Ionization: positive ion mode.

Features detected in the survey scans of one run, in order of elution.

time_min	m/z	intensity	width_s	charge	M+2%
6.32	269.647	1.2e4	3	-	-
6.32	602.273	1.1e4	5	-	-
6.32	565.782	1.0e4	4	-	-
6.32	603.410	8.6e3	4	-	-
6.32	557.288	7.9e3	3	-	-
6.32	503.350	7.8e3	4	-	-
6.32	620.690	7.7e3	3	-	-
6.32	475.216	5.4e3	4	-	-
6.32	319.607	3.5e3	5	2	-
6.32	321.182	2.6e3	3	-	-
6.32	596.262	2.6e3	3	-	-
6.32	136.931	2.6e3	4	-	-
6.33	318.118	8.7e3	5	-	-
6.33	641.364	5.9e3	4	1	-
6.33	240.099	5.3e3	3	-	-
6.33	570.265	4.9e3	3	-	-
6.33	311.620	3.4e3	5	-	-
6.33	218.980	2.6e3	2	-	-
6.33	652.223	2.4e3	4	-	-
6.33	366.336	2.0e4	3	1	-
6.33	775.983	4.5e3	3	2	-
6.33	327.123	3.4e3	5	-	-
6.33	558.800	2.7e3	4	-	-
6.34	528.318	1.8e4	3	2	-
6.34	618.247	6.6e3	5	-	-
6.34	619.264	5.9e3	5	-	-
6.35	576.655	1.4e4	3	-	-
6.35	559.383	1.3e4	4	-	-
6.35	522.589	4.0e3	2	-	-
6.35	606.307	1.0e4	3	-	-
6.35	570.353	4.7e3	2	1	-
6.35	299.167	3.9e3	4	-	-
6.36	532.619	1.4e4	3	-	-
6.36	365.135	8.6e3	6	-	-
6.36	553.312	8.6e3	4	1	-
6.36	473.265	7.1e3	5	1	-
6.36	233.190	3.0e3	7	-	-
6.36	359.204	2.5e3	3	-	-
6.37	509.287	8.4e3	4	-	-
6.37	337.273	7.1e3	6	1	-
6.37	531.267	3.8e3	4	1	-
6.37	517.393	2.5e3	2	-	-
6.37	516.383	9.6e3	3	-	-
6.37	488.583	8.4e3	3	-	-
6.38	472.358	1.4e4	4	-	-
6.38	435.308	6.2e3	4	2	-
6.38	384.306	5.8e3	5	-	-
6.38	437.198	5.3e3	7	-	-
6.38	315.180	4.8e3	5	-	-
6.38	547.234	4.3e3	5	1	-
6.38	82.017	3.4e3	6	-	-
6.38	121.064	2.7e3	5	-	-
6.38	255.945	1.3e4	7	-	-
6.38	428.332	1.2e4	5	1	-
6.38	465.260	7.1e3	4	1	-
6.38	370.350	3.3e3	2	-	-
6.38	341.267	3.0e3	3	-	-
6.38	449.501	2.9e3	3	-	-
6.38	344.874	2.4e3	6	-	-
6.39	400.701	9.9e3	2	-	-
6.39	271.154	9.1e3	4	1	-
6.39	405.462	8.1e3	3	-	-
6.39	356.279	5.9e3	5	1	-
6.39	227.127	3.4e3	6	-	-
6.39	236.999	2.6e3	8	-	-
6.39	317.209	1.7e4	4	-	-
6.39	184.003	9.2e3	5	-	-
6.39	272.933	7.1e3	7	-	-
6.39	232.927	6.4e3	7	-	-
6.39	185.115	3.9e3	7	-	-
6.39	377.209	3.9e3	4	1	-
6.39	597.339	3.0e3	3	-	-
6.39	761.580	3.0e3	3	-	-
6.39	257.975	2.9e3	4	-	-
6.40	239.966	9.8e3	6	1	-
6.40	422.323	7.8e3	2	-	-
6.40	256.954	3.2e3	7	-	-
6.40	168.023	2.6e3	6	-	-
6.40	218.151	2.5e3	8	-	-
6.40	217.104	3.8e3	5	-	-
6.41	282.903	4.0e3	7	-	-
6.41	290.945	2.7e3	6	-	-
6.41	261.130	2.4e3	7	-	-
6.42	354.288	2.8e3	6	-	-
6.42	273.914	2.7e3	3	-	-
6.42	229.139	3.0e3	2	-	-
6.43	572.367	2.8e3	4	-	-
6.43	316.230	1.9e4	4	-	-
6.44	536.229	5.7e3	3	-	-
6.44	301.607	5.4e3	3	-	-
6.44	258.130	3.8e3	9	-	-
6.44	581.251	3.5e3	1	-	-
6.44	586.239	3.2e3	3	-	-
6.44	587.159	3.1e3	4	-	-
6.44	564.260	3.1e3	3	-	-
6.44	538.222	2.6e3	3	-	-
6.44	498.230	8.8e3	4	-	-
6.44	308.295	5.0e3	3	1	-
6.44	278.604	5.0e3	3	-	-
6.44	268.636	3.6e3	3	-	-
6.44	252.149	2.7e3	2	-	-
6.45	260.133	1.2e4	3	-	-
6.45	251.642	7.1e3	3	1	-
6.45	480.705	6.4e3	2	-	-
6.45	457.202	5.8e3	2	-	-
6.45	539.781	2.7e3	3	-	-
6.45	239.633	1.6e4	3	-	-
6.45	470.384	1.0e4	3	-	-
6.45	435.218	8.5e3	4	1	-
6.45	459.246	7.4e3	4	-	-
6.45	512.315	4.1e3	2	2	-
6.45	419.248	3.6e3	3	-	-
6.45	782.564	3.4e3	7	1	-
6.45	531.292	2.7e3	3	-	-
6.46	284.330	1.0e4	3	-	-
6.46	331.129	5.0e3	6	-	-
6.46	624.296	4.4e3	5	-	-
6.46	397.272	3.8e3	3	-	-
6.46	419.253	3.3e3	5	-	-
6.46	583.815	3.1e3	3	2	-
6.46	368.352	2.7e3	4	-	-
6.46	602.292	2.6e3	4	-	-
6.46	508.753	2.5e3	2	-	-
6.46	528.362	1.8e4	4	1	-
6.46	289.658	1.4e4	5	2	-
6.46	544.757	1.0e4	2	-	-
6.46	422.304	1.0e4	3	-	-
6.46	314.642	9.6e3	5	2	-
6.46	590.329	9.3e3	5	1	20
6.46	955.538	6.4e3	2	-	-
6.46	552.318	6.4e3	4	2	-
6.46	644.262	6.1e3	5	-	-
6.46	273.667	6.1e3	4	2	-
6.46	497.247	5.6e3	2	2	-
6.46	645.280	4.7e3	5	1	-
6.46	271.650	3.4e3	4	-	-
6.47	524.007	1.9e4	3	-	-
6.47	184.072	8.3e3	3	-	-
6.47	533.841	5.5e3	3	-	-
6.47	331.622	5.0e3	5	2	-
6.47	612.319	4.9e3	5	-	-
6.47	628.289	4.7e3	5	-	-
6.47	956.553	3.6e3	3	-	-
6.47	802.000	3.6e3	3	2	-
6.47	550.318	3.6e3	3	-	-
6.47	621.273	3.1e3	3	-	-
6.47	373.871	3.0e3	3	3	-
6.47	578.278	3.0e3	5	-	-
6.47	309.630	2.5e3	6	-	-
6.47	623.297	1.6e4	5	-	-
6.47	177.957	6.9e3	5	-	-
6.47	510.290	6.2e3	2	2	-
6.47	282.652	5.5e3	3	-	-
6.47	508.286	5.4e3	3	-	-
6.47	439.802	4.6e3	2	-	-
6.47	770.960	3.5e3	3	2	-
6.47	981.611	2.5e3	2	1	-
6.47	805.001	2.5e3	3	2	-
6.48	457.270	1.7e4	4	2	-
6.48	997.588	1.4e4	3	1	26
6.48	438.789	1.3e4	2	-	-
6.48	491.311	8.6e3	3	2	-
6.48	420.285	8.3e3	4	-	-
6.48	518.776	5.8e3	3	-	-
6.48	290.640	4.1e3	5	2	-
6.48	509.284	3.7e3	4	-	-
6.48	477.777	2.9e3	3	-	-
6.48	429.362	2.5e3	3	-	-
6.48	782.003	2.4e3	3	-	-
6.48	456.217	1.5e4	4	-	-
6.48	479.301	1.4e4	3	2	-
6.48	506.277	1.0e4	5	1	-
6.48	417.236	8.3e3	4	1	-
6.48	913.530	7.7e3	3	1	-
6.48	494.218	5.9e3	2	1	48
6.48	426.731	5.5e3	2	-	-
6.48	364.259	4.9e3	3	-	-
6.48	476.746	3.7e3	4	-	-
6.48	451.210	3.6e3	4	-	-
6.48	230.638	3.5e3	4	-	-
6.48	717.948	3.5e3	2	2	-
6.48	736.914	2.8e3	3	2	-
6.48	395.259	2.4e3	2	-	-
6.49	521.326	1.7e4	4	2	-
6.49	566.313	1.2e4	5	1	-
6.49	474.227	9.6e3	4	-	-
6.49	257.601	6.6e3	3	-	-
6.49	539.239	6.4e3	4	-	-
6.49	372.346	4.9e3	4	-	-
6.49	247.633	4.9e3	2	-	-
6.49	513.342	2.6e3	2	2	-
6.49	478.291	1.6e4	2	2	-
6.49	476.373	1.4e4	4	1	-
6.49	445.267	5.8e3	2	-	-
6.49	583.302	3.4e3	5	-	-
6.49	497.770	2.6e3	2	-	-
6.50	480.741	1.3e4	2	-	-
6.50	448.340	7.5e3	4	-	-
6.50	269.664	3.8e3	3	-	-
6.50	530.322	9.2e3	4	1	-
6.50	443.251	7.6e3	4	-	-
6.50	587.301	4.1e3	3	-	-
6.50	272.173	2.6e3	4	-	-
6.51	284.296	1.7e4	3	-	-
6.51	198.942	1.3e4	1	-	-
6.51	101.952	9.0e3	2	-	-
6.51	231.911	8.4e3	3	-	-
6.51	280.097	7.6e3	2	-	-
6.52	594.353	1.1e4	3	1	-
6.52	301.626	8.4e3	4	-	-
6.52	268.656	7.3e3	4	-	-
6.52	562.243	6.2e3	6	-	-
6.52	595.352	3.2e3	4	-	-
6.52	548.370	1.1e4	4	1	-
6.52	570.354	3.3e3	3	1	-
6.52	563.298	3.3e3	5	-	-
6.53	581.302	1.2e4	4	-	-
6.53	239.969	6.0e3	4	-	-
6.53	472.363	3.2e3	22	-	-
6.53	305.662	7.5e3	4	2	-
6.53	363.318	3.9e3	4	-	-
6.53	319.136	3.6e3	7	2	-
6.53	303.232	2.7e3	4	-	-
6.54	621.294	5.7e3	5	1	-
6.54	300.992	7.5e3	5	1	14
6.54	637.266	7.4e3	6	-	-
6.54	546.280	3.9e3	4	1	-
6.54	518.260	3.8e3	3	-	-
6.54	169.046	3.7e3	44	-	-
6.54	274.656	3.7e3	4	2	-
6.55	168.023	2.7e3	15	-	-
6.55	399.772	2.6e3	3	-	-
6.55	406.266	9.0e3	11	-	-
6.56	239.969	7.8e3	2	-	-
6.56	301.141	6.6e3	5	-	-
6.56	399.176	6.6e3	4	-	-
6.56	508.303	3.8e3	2	-	-
6.56	355.069	3.1e3	3	-	-
6.56	606.553	2.5e3	24	-	-
6.56	371.099	3.8e3	3	1	25
6.56	370.350	2.4e3	2	-	-
6.57	126.989	3.9e3	19	-	-
6.57	184.003	8.8e3	31	-	-
6.57	574.316	3.4e3	5	1	-
6.57	257.979	2.7e3	7	-	-
6.58	232.927	6.1e3	31	-	-
6.58	165.046	2.6e3	20	-	-
6.58	273.917	3.4e3	3	-	-
6.59	342.336	9.4e3	3	1	-
6.60	239.966	8.3e3	11	1	-
6.60	272.936	5.9e3	7	-	-
6.60	427.304	5.1e3	45	-	-
6.60	252.640	3.4e3	5	-	-
6.61	461.236	2.5e3	3	-	-
6.62	151.035	4.8e3	11	-	-
6.62	326.379	4.1e3	3	-	-
6.62	441.204	2.5e3	3	-	-
6.62	459.218	1.7e4	4	1	-
6.62	464.534	1.5e4	3	-	-
6.62	292.300	4.6e3	4	-	-
6.62	231.907	3.7e3	8	-	-
6.62	565.253	3.0e3	5	1	-
6.62	824.533	2.9e3	4	1	-
6.62	258.130	2.5e3	3	-	-
6.63	502.261	1.9e4	4	1	-
6.63	482.236	4.9e3	4	1	-
6.63	355.367	3.8e3	4	-	-
6.63	243.644	3.3e3	5	2	-
6.63	315.641	2.9e3	4	-	-
6.63	273.667	1.9e4	4	2	-
6.63	530.359	1.4e4	3	1	-
6.63	592.326	4.4e3	4	1	-
6.63	443.251	3.7e3	17	-	-
6.63	525.310	3.4e3	3	2	-
6.64	528.337	5.0e3	3	1	-
6.64	414.357	1.3e4	3	1	12
6.64	272.656	8.7e3	4	-	-
6.64	780.510	6.3e3	4	1	-
6.64	440.409	5.1e3	3	1	-
6.64	335.638	4.4e3	3	-	-
6.64	548.608	3.9e3	2	-	-
6.65	632.324	8.6e3	4	1	12
6.65	528.344	5.0e3	3	1	-
6.65	273.163	2.9e3	5	-	-
6.65	649.316	2.7e3	4	-	-
6.65	324.327	1.4e4	3	1	-
6.65	82.014	3.2e3	5	-	-
6.66	468.308	1.5e4	3	1	-
6.66	736.482	7.3e3	5	-	-
6.67	229.142	3.7e3	12	-	-
6.68	274.656	1.1e4	4	2	-
6.68	297.240	4.4e3	6	1	-
6.68	341.265	3.3e3	12	-	-
6.68	737.487	2.8e3	4	-	-
6.68	257.975	2.4e3	5	-	-
6.68	594.307	3.9e3	4	1	-
6.68	766.528	3.8e3	4	-	-
6.68	309.278	3.3e3	3	1	-
6.69	273.917	3.4e3	3	-	-
6.70	722.503	5.4e3	5	1	15
6.70	282.903	3.9e3	10	-	-
6.70	669.424	2.8e3	2	1	-
6.70	372.277	7.2e3	4	1	-
6.70	692.455	7.1e3	4	1	11
6.70	394.351	4.4e3	5	-	-
6.70	273.914	3.4e3	2	-	-
6.71	350.325	1.9e4	4	1	-
6.71	343.225	8.2e3	4	1	-
6.71	151.096	8.0e3	3	-	-
6.71	466.326	6.6e3	5	-	-
6.71	330.249	4.2e3	5	1	-
6.71	267.250	3.7e3	4	-	-
6.71	606.549	2.5e3	3	-	-
6.72	311.276	4.0e3	4	1	-
6.72	389.221	3.6e3	4	1	-
6.72	345.195	3.1e3	4	-	-
6.72	366.320	2.8e3	4	-	-
6.72	228.233	7.8e3	3	-	-
6.72	273.914	3.4e3	2	-	-
6.72	709.484	3.0e3	4	-	-
6.73	678.476	6.9e3	5	1	10
6.73	160.987	3.6e3	22	-	-
6.73	609.336	3.2e3	3	1	-
6.74	478.389	6.7e3	3	1	-
6.74	648.430	6.1e3	4	1	-
6.74	117.959	2.5e3	74	-	-
6.75	634.450	8.6e3	5	1	9
6.75	272.933	6.3e3	11	-	-
6.75	216.950	2.8e3	24	-	-
6.75	266.935	2.5e3	6	-	-
6.75	494.359	7.3e3	3	1	-
6.76	229.139	3.8e3	11	-	-
6.76	290.945	2.5e3	31	-	-
6.77	590.426	9.1e3	5	1	-
6.77	426.356	6.2e3	4	-	-
6.77	604.404	5.2e3	5	1	-
6.77	82.018	3.1e3	10	-	-
6.78	492.337	3.0e3	3	-	-
6.79	546.400	8.8e3	5	1	-
6.79	494.319	6.1e3	4	-	-
6.79	492.345	3.5e3	4	-	-
6.79	239.969	7.3e3	2	-	-
6.79	125.087	5.4e3	19	-	-
6.79	677.335	4.9e3	3	-	-
6.79	512.309	3.9e3	3	-	-
6.79	354.285	3.3e3	26	1	-
6.79	485.232	2.6e3	4	-	-
6.80	534.391	1.1e4	4	1	-
6.80	677.342	5.3e3	3	1	18
6.80	394.268	5.7e3	3	1	-
6.80	313.273	3.1e3	8	1	-
6.80	528.279	2.5e3	3	-	-
6.81	536.371	1.2e4	5	-	-
6.81	560.380	4.6e3	5	-	-
6.81	507.328	3.8e3	5	-	-
6.81	669.414	3.4e3	6	-	-
6.81	502.375	6.0e3	3	1	-
6.81	282.903	3.5e3	6	-	-
6.81	231.910	3.2e3	13	-	-
6.81	445.332	3.1e3	4	-	-
6.81	226.157	2.5e3	4	-	-
6.83	463.301	4.6e3	5	-	-
6.83	458.347	3.6e3	4	1	-
6.84	419.276	6.2e3	5	1	-
6.84	375.250	5.9e3	7	1	-
6.84	454.328	4.3e3	4	1	-
6.84	437.197	3.9e3	3	-	-
6.84	218.151	2.8e3	28	-	-
6.84	239.966	7.7e3	6	-	-
6.84	245.635	2.6e3	3	-	-
6.85	472.399	7.2e3	4	1	-
6.85	272.933	5.2e3	8	-	-
6.85	474.297	3.4e3	4	-	-
6.85	231.907	3.2e3	10	-	-
6.85	516.352	4.2e3	3	1	-
6.85	82.015	2.9e3	9	-	-
6.86	421.271	8.5e3	30	-	-
6.86	496.375	5.7e3	4	-	-
6.86	504.406	3.9e3	2	1	-
6.86	360.361	1.0e4	3	1	-
6.86	134.117	7.4e3	95	-	-
6.86	574.388	7.3e3	4	1	-
6.86	669.421	3.3e3	3	-	-
6.86	370.270	2.7e3	3	-	-
6.87	494.360	8.3e3	3	1	-
6.87	346.269	3.7e3	3	-	-
6.87	324.290	3.5e3	4	-	-
6.87	229.142	4.0e3	4	-	-
6.87	282.907	3.5e3	8	-	-
6.88	450.354	1.4e4	3	1	-
6.88	504.304	7.3e3	3	-	-
6.88	260.641	5.4e3	4	-	-
6.88	520.276	3.8e3	4	-	-
6.88	477.225	2.5e3	3	-	-
6.89	330.245	7.3e3	4	-	-
6.89	520.270	3.9e3	4	-	-
6.89	443.257	3.4e3	3	-	-
6.89	369.122	3.1e3	3	-	-
6.90	472.360	3.1e3	3	-	-
6.90	609.335	2.9e3	4	1	-
